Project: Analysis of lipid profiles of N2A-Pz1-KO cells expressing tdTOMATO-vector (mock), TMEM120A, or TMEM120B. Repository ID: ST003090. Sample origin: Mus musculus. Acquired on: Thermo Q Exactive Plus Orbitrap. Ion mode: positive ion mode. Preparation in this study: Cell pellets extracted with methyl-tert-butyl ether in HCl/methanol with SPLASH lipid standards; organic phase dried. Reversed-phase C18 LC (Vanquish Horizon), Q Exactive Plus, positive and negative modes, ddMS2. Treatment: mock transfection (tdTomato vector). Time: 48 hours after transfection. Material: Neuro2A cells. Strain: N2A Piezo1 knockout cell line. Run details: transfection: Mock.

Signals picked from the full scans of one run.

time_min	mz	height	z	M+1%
6.61	404.2060	7.8e6	1	25
6.61	387.1794	5.1e6	1	24
6.61	474.2842	2.5e6	1	30
6.61	432.2372	1.9e6	1	26
6.61	409.1611	1.6e6	1	23
6.61	488.2997	1.0e6	-	-
6.69	319.1857	7.0e5	1	16
6.88	498.2818	7.0e5	1	26
6.98	318.2994	7.5e5	1	19
7.02	318.2805	2.2e6	1	18
7.32	402.2268	8.2e5	1	28
7.33	315.1220	1.6e6	1	22
7.34	332.1486	1.8e6	1	19
7.34	337.1038	1.8e6	1	21
7.37	415.2107	2.5e6	1	26
7.37	460.2684	9.5e5	1	29
7.38	432.2373	4.3e6	1	26
7.38	502.3155	1.9e6	1	32
7.38	516.3312	8.4e5	1	33
7.44	304.2992	1.5e6	1	21
7.68	387.1924	1.3e6	1	20
7.77	304.2840	9.1e5	1	19
7.95	327.0773	1.8e6	1	21
7.95	316.3203	1.6e6	1	20
8.04	452.8691	1.5e6	-	-
8.04	450.8721	8.0e5	-	-
8.07	447.9138	1.4e6	-	-
8.07	449.9109	1.2e6	1	11
8.08	432.8844	2.3e6	1	10
8.08	445.9168	7.3e5	-	-
8.08	428.8905	1.6e6	-	-
8.09	430.8874	2.9e6	-	-
8.10	361.1830	1.6e6	-	-
8.10	454.8662	1.2e6	-	-
8.11	343.1532	1.1e7	1	22
8.11	365.1351	4.9e6	1	22
8.11	332.3304	2.8e6	1	25
8.12	445.2769	1.1e6	-	-
8.13	360.1797	6.9e6	-	-
8.15	430.2580	6.6e6	1	27
8.15	388.2109	1.6e6	-	-
8.17	444.2735	3.9e6	-	-
8.18	416.2422	8.2e5	-	-
8.21	496.2660	9.9e5	1	24
8.25	352.3049	1.1e6	-	-
8.36	358.3672	7.6e5	1	24
8.40	308.2787	2.6e6	1	19
8.43	621.3021	1.5e6	1	34
8.43	314.3408	1.4e6	-	-
8.43	435.3136	8.4e5	-	-
8.44	399.2496	7.5e6	1	21
8.44	407.2822	1.5e6	1	13
8.44	603.2916	1.1e6	1	33
8.45	487.3577	7.1e5	-	-
8.46	500.3699	3.0e6	1	29
8.47	743.4170	6.2e6	1	40
8.47	486.3543	2.6e6	-	-
8.48	361.2212	8.8e7	1	20
8.48	378.2478	6.1e7	1	20
8.48	448.3259	2.6e7	1	26
8.48	383.2028	2.6e7	1	20
8.48	462.3414	1.8e7	1	25
8.48	406.2789	6.9e6	-	-
8.48	434.3103	3.5e6	-	-
8.48	392.2632	8.1e5	1	21
8.48	313.1426	7.3e5	-	-
8.48	738.4618	7.0e5	1	44
8.49	330.3358	1.4e6	1	24
8.49	570.2815	1.1e6	1	35
8.49	399.1770	8.6e5	-	-
8.50	301.1403	9.4e5	1	21
8.53	366.2629	9.0e5	-	-
8.56	468.3075	1.6e7	1	24
8.57	490.2895	1.8e6	1	22
8.66	426.2606	7.3e5	1	23
8.68	572.2974	8.2e5	-	-
8.77	655.3146	8.2e5	1	33
8.79	494.3233	2.4e7	1	27
8.79	360.3617	9.9e5	1	27
8.80	500.2760	4.2e6	1	27
8.82	528.2923	1.0e6	1	23
8.84	339.2887	9.4e5	1	24
8.85	599.3180	3.0e6	1	32
8.85	581.3074	2.5e6	1	30
8.85	312.2526	7.7e5	-	-
8.86	516.3053	3.7e6	1	28
8.86	496.3293	1.0e6	-	-
8.90	452.2764	1.4e7	1	24
8.90	476.2764	1.4e6	1	25
8.90	474.2584	1.1e6	1	21
8.91	524.2974	4.5e6	1	28
8.94	504.3521	7.8e5	-	-
8.95	490.3368	1.1e6	-	-
8.95	369.1243	7.8e5	1	25
8.96	403.2319	3.1e6	1	23
8.97	482.3234	4.1e6	-	-
9.00	511.3023	1.4e6	1	28
9.00	483.3268	1.0e6	-	-
9.02	400.3414	2.1e6	-	-
9.10	386.3984	2.3e6	-	-
